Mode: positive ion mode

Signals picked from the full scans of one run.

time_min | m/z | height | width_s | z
15.02 | 475.396 | 8.9e1 | 8 | -
15.02 | 620.590 | 5.3e1 | 6 | -
15.02 | 659.515 | 4.8e1 | 9 | -
15.02 | 526.532 | 4.4e1 | 5 | -
15.02 | 458.356 | 3.8e1 | 4 | -
15.03 | 475.404 | 7.3e1 | 9 | -
15.03 | 521.469 | 6.5e1 | 6 | -
15.03 | 512.401 | 5.6e1 | 8 | -
15.03 | 746.548 | 5.4e1 | 6 | 1
15.03 | 139.924 | 5.0e1 | 12 | -
15.03 | 560.507 | 4.6e1 | 5 | -
15.03 | 474.396 | 4.2e1 | 5 | -
15.03 | 686.515 | 3.9e1 | 4 | -
15.03 | 790.579 | 3.7e1 | 11 | -
15.03 | 526.429 | 1.1e2 | 3 | -
15.03 | 507.458 | 6.5e1 | 11 | -
15.03 | 503.428 | 5.4e1 | 4 | -
15.03 | 604.558 | 5.2e1 | 6 | -
15.03 | 555.439 | 4.0e1 | 5 | -
15.03 | 165.986 | 3.9e1 | 8 | -
15.03 | 249.873 | 3.8e1 | 8 | -
15.04 | 556.450 | 8.5e1 | 4 | -
15.04 | 489.398 | 5.9e1 | 5 | -
15.04 | 435.357 | 5.6e1 | 12 | -
15.04 | 549.508 | 5.2e1 | 8 | -
15.04 | 103.505 | 5.1e1 | 24 | -
15.04 | 427.382 | 3.7e1 | 4 | -
15.04 | 646.608 | 3.6e1 | 5 | -
15.05 | 572.437 | 8.3e1 | 7 | -
15.05 | 564.524 | 6.8e1 | 6 | -
15.05 | 551.520 | 4.5e1 | 4 | -
15.06 | 468.441 | 1.5e2 | 17 | -
15.06 | 454.363 | 7.3e1 | 4 | -
15.06 | 443.329 | 5.9e1 | 26 | -
15.06 | 608.595 | 5.9e1 | 4 | -
15.06 | 408.358 | 5.6e1 | 7 | -
15.06 | 531.460 | 5.6e1 | 3 | -
15.06 | 535.492 | 4.9e1 | 16 | -
15.06 | 176.954 | 4.0e1 | 6 | -
15.06 | 674.462 | 3.4e1 | 4 | -
